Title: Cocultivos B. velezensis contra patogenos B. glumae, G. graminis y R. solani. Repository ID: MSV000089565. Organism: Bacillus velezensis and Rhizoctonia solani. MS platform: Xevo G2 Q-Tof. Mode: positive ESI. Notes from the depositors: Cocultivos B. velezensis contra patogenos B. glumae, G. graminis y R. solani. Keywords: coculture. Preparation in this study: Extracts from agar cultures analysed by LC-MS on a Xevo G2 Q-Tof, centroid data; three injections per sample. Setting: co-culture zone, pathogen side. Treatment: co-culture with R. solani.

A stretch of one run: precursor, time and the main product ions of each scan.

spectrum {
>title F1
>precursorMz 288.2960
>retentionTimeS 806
# ProductMz;RelativeIntensity
69.0782;4
70.0713;8
84.0851;3
88.0779;100
89.0832;8
102.0923;12
106.0892;62
134.1084;3
151.1284;4
179.0016;5
193.1055;4
196.9632;4
205.0117;8
205.1072;3
222.9382;9
248.9968;12
250.0002;4
250.9730;8
270.2778;12
270.2944;6
271.2773;6
288.2988;45
}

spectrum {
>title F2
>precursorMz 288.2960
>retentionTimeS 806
# ProductMz;RelativeIntensity
70.0686;32
71.0686;4
71.0931;4
72.0890;6
88.0786;100
89.0811;5
91.0626;3
103.0951;3
106.0107;4
106.0896;66
107.0918;4
123.9932;10
143.0574;7
178.9689;11
179.0047;4
180.1045;4
214.0365;3
222.9398;5
248.9976;4
250.9693;13
270.2893;11
288.2977;36
}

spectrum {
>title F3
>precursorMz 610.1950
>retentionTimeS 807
# ProductMz;RelativeIntensity
73.0501;19
147.0688;28
148.0701;6
149.0496;22
207.0356;5
221.0896;50
222.0936;11
223.0855;5
248.9930;3
250.9730;4
265.0262;8
267.0051;100
268.0038;19
268.9884;28
269.9847;4
281.0575;55
282.0585;11
283.0542;9
285.0173;6
326.9724;16
341.0305;4
355.0774;36
356.0762;8
357.0796;3
384.9555;4
400.9908;28
401.9909;7
402.9894;6
}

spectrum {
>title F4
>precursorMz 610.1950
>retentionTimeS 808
# ProductMz;RelativeIntensity
73.0500;25
147.0691;33
148.0689;4
149.0486;25
207.0346;9
221.0905;58
222.0897;6
248.9980;3
250.9725;5
265.0254;13
266.0282;3
267.0056;100
268.0040;20
268.9888;32
269.9832;5
281.0573;76
282.0565;13
283.0487;7
285.0141;8
326.9708;18
327.9778;4
355.0759;41
356.0806;10
357.0702;6
384.9608;3
400.9911;22
401.9921;9
}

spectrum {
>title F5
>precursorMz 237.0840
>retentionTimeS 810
# ProductMz;RelativeIntensity
73.0501;100
74.0526;15
89.0460;15
95.0894;3
98.0216;6
117.0057;4
133.0145;11
133.0554;19
134.0132;5
134.0525;3
134.9978;6
149.0444;8
151.0268;7
189.0299;12
191.0073;9
191.0293;3
205.0505;10
207.0391;10
207.0744;39
208.0404;3
208.0727;24
209.0128;5
209.0723;10
212.9724;3
223.0661;6
223.0844;3
225.1242;4
}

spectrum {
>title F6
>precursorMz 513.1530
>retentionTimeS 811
# ProductMz;RelativeIntensity
81.0695;5
93.0726;18
124.0884;6
132.0790;5
136.0874;6
142.9399;10
147.1171;8
168.9445;7
173.0856;5
197.0307;8
209.0681;5
211.0071;7
211.0702;11
212.2376;7
222.1190;10
239.0837;26
240.2317;12
260.1646;8
324.2213;6
337.2014;6
381.4160;6
404.1349;7
441.2479;6
442.2647;6
457.3202;6
471.2428;6
474.3536;5
513.1499;100
}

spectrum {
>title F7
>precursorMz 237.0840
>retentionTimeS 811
# ProductMz;RelativeIntensity
73.0482;100
74.0524;5
89.0442;19
91.0587;4
133.0194;11
133.0558;6
144.0634;7
149.0458;11
151.0305;8
151.9629;3
177.0783;4
189.0245;8
190.0320;5
191.0039;9
192.0024;4
207.0371;8
207.0753;53
208.0784;11
209.0465;4
209.0701;4
211.0793;3
223.0697;11
}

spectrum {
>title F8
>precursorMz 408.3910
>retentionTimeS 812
# ProductMz;RelativeIntensity
72.0476;5
86.0622;7
95.0915;5
114.0563;4
147.0684;8
212.2066;22
212.2420;30
213.2110;4
230.2489;13
240.2375;100
241.2410;21
248.9959;3
254.2521;19
255.2528;3
256.2195;5
281.0542;4
282.2507;3
380.3941;60
381.4008;10
408.3856;5
}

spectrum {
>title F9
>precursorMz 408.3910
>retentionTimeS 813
# ProductMz;RelativeIntensity
72.0489;3
86.0640;6
114.0596;6
147.0697;7
149.0488;6
212.2034;20
212.2395;23
213.2082;4
230.2549;16
240.2378;100
241.2414;12
254.2510;18
256.2350;5
380.3950;44
381.3932;11
382.3953;3
408.3907;6
}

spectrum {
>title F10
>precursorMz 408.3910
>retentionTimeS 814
# ProductMz;RelativeIntensity
72.0476;5
86.0635;4
95.0891;6
109.1050;4
114.0596;6
119.0529;4
119.0878;5
142.0899;4
147.1205;4
148.0731;7
149.0478;4
156.1374;4
212.2005;13
212.2384;20
213.2224;5
224.0673;4
230.2455;4
240.2359;100
241.2431;19
254.2498;24
256.2299;4
266.2488;8
268.2344;5
310.2724;4
380.3952;57
381.3947;16
390.3833;5
391.3740;4
}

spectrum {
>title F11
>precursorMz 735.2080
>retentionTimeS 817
# ProductMz;RelativeIntensity
106.0805;1
123.0808;1
124.0893;1
164.0610;1
207.0784;1
237.0896;3
238.0700;1
238.0884;3
239.0833;4
240.0792;1
241.0864;1
269.0053;1
283.0651;1
317.1078;1
335.2576;2
354.3321;1
496.0986;1
536.3390;1
537.4416;1
547.3202;1
548.3754;1
549.3171;1
615.4432;1
735.2097;100
}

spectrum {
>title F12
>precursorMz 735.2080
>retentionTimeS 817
# ProductMz;RelativeIntensity
128.1491;1
139.0750;1
163.0652;1
208.0715;1
210.0655;1
237.0831;6
238.0927;2
239.0827;8
240.0817;3
241.0753;1
293.1438;1
422.8243;1
481.7253;1
483.4486;1
492.2570;1
500.3728;1
535.3159;1
537.3344;1
547.3057;1
548.3248;1
581.3196;1
595.4547;1
621.8517;1
642.3870;1
645.8530;1
691.4169;1
733.5731;1
735.2113;100
}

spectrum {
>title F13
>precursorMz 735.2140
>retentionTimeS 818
# ProductMz;RelativeIntensity
111.0865;1
170.0212;1
207.0731;1
209.0660;1
237.0888;2
238.0907;2
239.0829;4
240.0801;2
241.0581;1
241.0855;1
264.2803;1
435.1774;1
471.2936;1
478.3226;1
548.3359;1
548.3654;1
565.5513;1
582.3278;2
646.3445;1
650.3299;1
735.2116;100
}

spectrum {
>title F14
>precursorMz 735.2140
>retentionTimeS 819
# ProductMz;RelativeIntensity
133.1057;1
139.1217;1
237.0827;5
238.0857;4
239.0814;5
240.0801;2
241.0750;1
287.1647;1
304.1032;1
317.1670;1
319.2275;1
325.2332;1
351.3538;1
351.3953;1
433.2293;1
457.3072;1
519.2637;1
549.3106;1
573.4460;1
581.3094;2
597.8156;1
626.5774;1
635.9001;1
645.3865;1
659.3113;1
683.4940;1
711.5251;1
735.2102;100
}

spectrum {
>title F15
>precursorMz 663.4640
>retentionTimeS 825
# ProductMz;RelativeIntensity
327.0837;32
328.0858;3
383.1469;56
384.1490;8
439.2097;85
440.2147;18
495.2740;100
496.2775;31
497.2742;4
551.3352;10
552.3411;3
}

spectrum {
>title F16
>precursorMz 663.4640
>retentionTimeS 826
# ProductMz;RelativeIntensity
327.0838;35
328.0873;5
383.1472;59
384.1501;9
439.2107;91
440.2148;21
495.2739;100
496.2778;34
497.2794;3
551.3372;11
552.3449;4
}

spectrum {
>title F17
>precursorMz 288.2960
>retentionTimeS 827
# ProductMz;RelativeIntensity
68.0492;5
70.0698;47
71.0687;6
88.0794;100
89.0885;6
102.0888;12
102.1021;6
106.0906;81
112.9852;6
148.1215;7
151.0465;6
151.1208;8
188.1166;5
193.9772;6
202.9991;8
244.2253;20
244.2754;14
248.9891;13
270.2876;23
288.2972;53
}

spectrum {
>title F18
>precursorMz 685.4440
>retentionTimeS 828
# ProductMz;RelativeIntensity
133.0851;1
191.0137;1
220.1452;1
220.1770;2
322.9514;1
335.1609;1
457.2343;1
481.6561;1
484.2984;1
496.2972;2
519.5884;1
530.2736;3
531.2680;1
544.0496;1
562.1674;1
583.4836;1
584.3237;1
609.2887;1
615.1928;1
630.3687;1
640.5701;1
685.4449;100
}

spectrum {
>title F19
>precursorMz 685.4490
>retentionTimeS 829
# ProductMz;RelativeIntensity
174.0221;1
197.0245;1
220.1708;1
221.0843;1
267.1042;1
280.1189;1
374.1817;1
411.0464;1
451.3667;1
484.3142;1
486.3172;1
496.2864;1
497.3012;1
530.2834;1
539.4365;1
541.4099;1
543.5084;1
561.9855;1
583.4617;4
583.4933;1
584.4722;1
597.8464;2
599.4230;1
608.4042;1
616.3522;1
634.3461;1
672.4001;1
685.4451;100
}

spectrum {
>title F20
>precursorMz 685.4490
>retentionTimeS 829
# ProductMz;RelativeIntensity
93.0714;1
113.0686;1
147.0696;1
172.0358;1
209.0660;1
213.0472;1
319.1073;1
442.2664;1
460.9883;1
469.3972;1
483.2063;1
484.2880;3
485.2765;1
485.9277;1
495.2932;1
496.2888;3
497.2894;2
530.2708;2
583.4649;6
584.4608;1
602.9254;1
617.3350;1
620.0422;1
655.5510;1
674.2764;1
685.4451;100
}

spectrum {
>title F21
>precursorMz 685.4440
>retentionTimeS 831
# ProductMz;RelativeIntensity
173.1249;1
214.0650;1
225.0417;1
255.1007;1
339.1289;1
366.3395;1
419.2352;1
442.2422;1
459.1314;1
484.2863;1
493.3975;1
494.3009;1
496.2927;3
530.2802;3
533.2883;1
541.2299;1
583.4600;3
584.4612;2
665.3557;2
685.4465;100
}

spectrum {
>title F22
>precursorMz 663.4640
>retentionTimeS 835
# ProductMz;RelativeIntensity
327.0836;35
328.0862;5
383.1461;60
384.1499;10
439.2100;89
440.2136;20
495.2733;100
496.2765;32
497.2780;4
551.3370;13
552.3424;4
}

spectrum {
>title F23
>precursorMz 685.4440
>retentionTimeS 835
# ProductMz;RelativeIntensity
116.0562;1
209.0627;1
210.9917;1
214.0414;1
223.0650;2
224.0508;1
224.0658;1
239.0799;1
266.9947;1
291.2509;1
293.1281;1
293.3246;1
390.8224;1
407.3626;1
421.9095;1
484.3006;2
488.2588;1
496.2827;1
498.3042;2
508.1201;1
509.2239;1
530.2692;3
531.2740;1
544.3785;1
557.4421;1
591.3334;1
605.4268;1
685.4454;100
}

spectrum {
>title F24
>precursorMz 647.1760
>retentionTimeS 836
# ProductMz;RelativeIntensity
268.9865;1
270.9980;1
283.0473;1
327.0792;2
327.0960;1
328.0893;1
383.1471;2
387.1901;1
439.2061;4
440.2174;1
495.2701;3
496.2721;2
540.2948;1
575.3879;1
647.1760;100
}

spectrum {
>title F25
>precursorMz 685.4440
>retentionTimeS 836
# ProductMz;RelativeIntensity
102.9466;1
104.9380;1
158.0187;1
198.0503;1
207.0674;1
221.1637;2
227.0664;1
237.0826;1
378.9458;2
415.2720;1
416.0383;1
438.1985;1
463.9713;1
482.2415;1
483.2917;1
484.2963;3
485.2812;1
495.2968;1
496.2957;5
530.2742;1
531.2881;1
550.6443;1
580.2401;1
614.2987;1
671.2976;1
672.1788;1
673.5463;1
685.4475;100
}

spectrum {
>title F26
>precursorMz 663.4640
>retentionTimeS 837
# ProductMz;RelativeIntensity
327.0835;32
328.0863;4
383.1468;54
384.1511;9
439.2104;86
440.2143;18
495.2740;100
496.2766;30
497.2801;4
551.3365;11
552.3391;4
}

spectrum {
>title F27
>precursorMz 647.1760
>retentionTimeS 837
# ProductMz;RelativeIntensity
111.1188;1
138.0225;1
199.9367;1
224.0529;1
237.0840;1
256.9265;1
268.9978;1
327.0852;1
383.1483;4
423.1812;1
429.2879;1
439.1173;1
439.2112;4
440.2127;2
475.3503;1
480.4045;1
495.2768;3
496.2839;1
506.2755;2
526.6694;1
529.2986;1
553.3315;1
587.4650;1
600.4910;1
647.1765;100
}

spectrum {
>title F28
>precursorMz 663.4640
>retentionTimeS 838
# ProductMz;RelativeIntensity
327.0842;32
328.0862;5
383.1467;53
384.1503;7
439.2101;87
440.2149;17
495.2741;100
496.2776;28
551.3374;12
}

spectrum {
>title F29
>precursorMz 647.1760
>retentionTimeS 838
# ProductMz;RelativeIntensity
105.0774;1
135.1189;1
161.1333;1
216.1962;1
225.0597;1
225.0844;1
237.0807;1
238.2158;1
283.2599;1
313.1835;1
327.0063;1
327.0791;3
335.0992;1
349.2445;1
383.1416;4
383.2098;1
388.2091;2
439.2059;6
440.2101;2
478.2492;1
482.9990;1
495.2626;6
502.5312;1
546.8180;1
548.3118;1
548.6512;2
565.3682;1
647.1749;100
}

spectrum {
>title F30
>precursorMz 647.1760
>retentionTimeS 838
# ProductMz;RelativeIntensity
202.0882;2
239.0771;3
241.1066;4
269.0018;3
275.2128;1
288.0039;1
327.0767;5
337.3202;2
368.2131;2
383.1403;7
391.2156;2
400.2666;7
412.2475;1
429.2650;3
433.2430;4
439.2099;4
440.2043;2
464.3244;3
495.2784;3
496.2878;2
515.2874;3
549.2810;1
551.3272;2
560.7294;2
574.3143;2
603.4091;1
635.9478;3
647.1744;100
}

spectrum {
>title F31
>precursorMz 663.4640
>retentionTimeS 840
# ProductMz;RelativeIntensity
327.0845;32
383.1474;48
384.1498;9
439.2099;83
440.2146;17
495.2739;100
496.2784;27
551.3369;10
}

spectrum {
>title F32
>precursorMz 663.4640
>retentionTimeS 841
# ProductMz;RelativeIntensity
327.0841;27
328.0894;3
383.1463;44
384.1485;7
439.2103;74
440.2139;15
495.2747;100
496.2740;24
551.3338;10
552.3427;3
}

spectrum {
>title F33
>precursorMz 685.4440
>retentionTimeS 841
# ProductMz;RelativeIntensity
101.0692;3
151.1200;3
174.0182;2
212.0318;2
239.1168;2
255.2436;2
267.1164;4
458.4136;2
482.2785;5
484.2847;5
484.3169;2
485.2737;2
496.2929;9
523.3482;2
530.2776;3
531.2862;2
532.2478;2
534.3364;2
545.9172;3
576.3817;2
579.3409;2
590.8154;2
611.4052;2
611.9083;2
620.9067;2
655.5826;2
665.8474;2
685.4489;100
}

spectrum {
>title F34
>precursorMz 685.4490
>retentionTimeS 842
# ProductMz;RelativeIntensity
93.0752;4
130.1642;7
147.0684;4
198.0786;4
199.0996;4
237.0811;6
237.1605;8
290.1270;3
305.1895;4
307.1221;6
342.0199;7
343.2112;4
430.1905;3
451.3588;6
473.2387;5
484.3040;4
496.2860;11
497.2803;10
511.3940;3
579.4075;5
589.4026;4
591.3451;4
608.8208;4
611.4020;11
613.4245;3
620.4195;12
620.9091;6
685.4461;100
}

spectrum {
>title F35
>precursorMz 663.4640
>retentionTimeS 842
# ProductMz;RelativeIntensity
124.0867;4
327.0829;25
383.1493;47
384.1476;7
439.2104;67
440.2141;18
495.2746;100
496.2799;28
551.3346;12
552.3495;5
}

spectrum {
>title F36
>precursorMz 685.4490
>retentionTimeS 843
# ProductMz;RelativeIntensity
100.8946;14
124.0920;5
173.1384;5
175.1069;10
226.1707;5
270.1569;14
331.1497;5
347.1768;5
451.3698;5
458.2845;5
484.2950;14
496.2770;7
497.2931;14
523.3607;5
529.3205;9
530.2867;16
543.2571;5
545.3664;9
583.4454;9
598.9182;7
611.9388;9
612.4153;8
614.3930;14
620.4207;11
620.9189;12
621.4216;12
621.9141;7
685.4413;100
}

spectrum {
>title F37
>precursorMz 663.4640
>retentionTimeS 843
# ProductMz;RelativeIntensity
124.0897;4
327.0845;29
328.0853;7
383.1458;39
384.1523;10
439.2103;75
440.2138;15
495.2760;100
496.2780;27
497.2810;3
551.3295;12
552.3347;7
}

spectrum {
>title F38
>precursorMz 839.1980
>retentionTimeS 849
# ProductMz;RelativeIntensity
147.0611;1
147.0714;1
149.0493;1
223.0856;1
224.0909;1
227.2083;1
670.3382;1
837.1964;2
839.2004;100
}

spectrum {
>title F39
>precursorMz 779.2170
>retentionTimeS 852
# ProductMz;RelativeIntensity
226.7971;1
227.2140;1
228.2067;1
265.0877;1
283.0522;1
527.7832;1
580.3401;1
677.9294;1
718.4921;1
773.4855;2
777.6642;1
779.2201;100
}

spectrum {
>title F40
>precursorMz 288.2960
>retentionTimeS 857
# ProductMz;RelativeIntensity
57.0706;12
62.0591;7
70.0685;22
71.0717;6
71.0900;11
85.1053;13
86.0636;12
88.0796;100
89.0802;12
102.0935;30
106.0899;90
106.1149;5
132.9792;6
141.0938;5
143.0018;5
148.0942;10
150.0694;5
166.8758;8
167.9910;6
174.1251;6
176.9793;6
240.9886;5
248.9908;21
250.9737;9
268.9941;5
270.2766;21
272.2972;8
288.2972;67
}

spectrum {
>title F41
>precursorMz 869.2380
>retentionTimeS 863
# ProductMz;RelativeIntensity
282.0535;1
293.2094;1
343.0262;1
585.4009;1
689.3804;1
796.4692;1
869.2335;100
}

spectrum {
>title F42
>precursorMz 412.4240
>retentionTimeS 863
# ProductMz;RelativeIntensity
95.0880;3
212.2417;22
213.2430;4
227.2048;10
230.2532;100
231.2555;18
}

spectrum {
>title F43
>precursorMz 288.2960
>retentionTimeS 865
# ProductMz;RelativeIntensity
70.0689;34
71.0888;7
83.0642;5
88.0787;100
89.0842;4
93.0708;4
96.9376;4
102.0989;9
106.0907;73
107.0883;4
109.0672;13
121.9131;4
134.0223;5
135.0385;4
144.1005;4
176.9992;4
203.0000;4
203.7785;4
203.8145;17
204.0083;5
206.0207;4
226.2474;4
243.2512;14
248.9819;5
251.0508;4
270.2924;28
271.2770;9
288.2941;38
}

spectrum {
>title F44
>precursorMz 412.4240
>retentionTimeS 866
# ProductMz;RelativeIntensity
212.2406;26
213.2427;4
227.2041;11
230.2528;100
231.2552;13
}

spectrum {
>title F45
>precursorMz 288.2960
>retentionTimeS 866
# ProductMz;RelativeIntensity
57.0743;16
70.0682;55
85.1061;18
86.0671;6
88.0786;100
102.0911;16
102.1001;13
103.0991;6
104.0984;7
106.0899;68
106.9324;7
107.0899;5
107.0975;14
107.9883;10
123.9168;5
130.9336;5
134.9826;6
148.0864;10
158.0709;6
161.1359;5
164.0660;7
167.1308;5
179.0031;5
207.0869;6
233.0926;14
251.0392;5
270.2787;11
288.2951;79
}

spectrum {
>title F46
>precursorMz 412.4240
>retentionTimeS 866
# ProductMz;RelativeIntensity
212.2420;27
213.2471;3
227.2066;10
230.2531;100
231.2566;12
}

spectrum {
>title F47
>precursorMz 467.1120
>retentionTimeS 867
# ProductMz;RelativeIntensity
81.0681;3
83.0884;3
88.0752;3
100.0842;3
157.1033;4
162.0409;3
168.1420;3
200.1083;3
200.2295;3
212.2451;3
212.9476;3
226.2599;4
244.2739;3
258.0429;3
260.0378;3
298.3081;3
299.3177;3
311.3425;4
327.1751;3
391.7019;3
437.9388;4
467.1073;100
}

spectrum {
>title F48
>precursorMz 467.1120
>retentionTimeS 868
# ProductMz;RelativeIntensity
67.0555;3
88.0742;3
99.0859;2
116.0593;2
148.1176;6
155.0652;3
187.1728;2
199.1756;2
200.2391;2
207.0138;3
207.0457;2
211.1036;2
211.1430;2
225.0421;2
251.1465;2
259.0439;2
298.3240;2
299.3126;2
313.3050;4
385.1723;2
385.1988;2
427.1732;2
428.1122;2
467.1089;100
}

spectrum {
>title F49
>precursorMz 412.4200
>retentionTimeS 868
# ProductMz;RelativeIntensity
212.2416;24
213.2449;5
227.2073;6
230.2529;100
231.2558;12
}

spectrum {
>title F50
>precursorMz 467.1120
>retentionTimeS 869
# ProductMz;RelativeIntensity
88.0750;49
109.1076;100
121.1061;47
149.0857;65
158.0064;51
189.0146;94
199.1711;61
200.2390;94
213.1524;92
218.0365;45
231.1084;65
254.9143;43
256.1176;82
261.8787;43
270.2418;45
270.2573;49
299.3177;43
309.1678;47
324.9980;69
372.2324;47
379.3320;53
390.3175;43
407.4501;57
452.4035;43
465.5064;78
}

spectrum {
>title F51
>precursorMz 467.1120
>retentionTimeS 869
# ProductMz;RelativeIntensity
88.0720;3
95.0898;3
108.0887;3
117.0684;5
129.0685;3
133.1090;3
149.1068;3
153.0040;3
284.2621;3
298.3163;5
325.0053;2
335.2867;3
350.3057;5
364.3347;3
364.9583;3
392.2420;3
404.9922;3
459.1292;3
467.1142;100
}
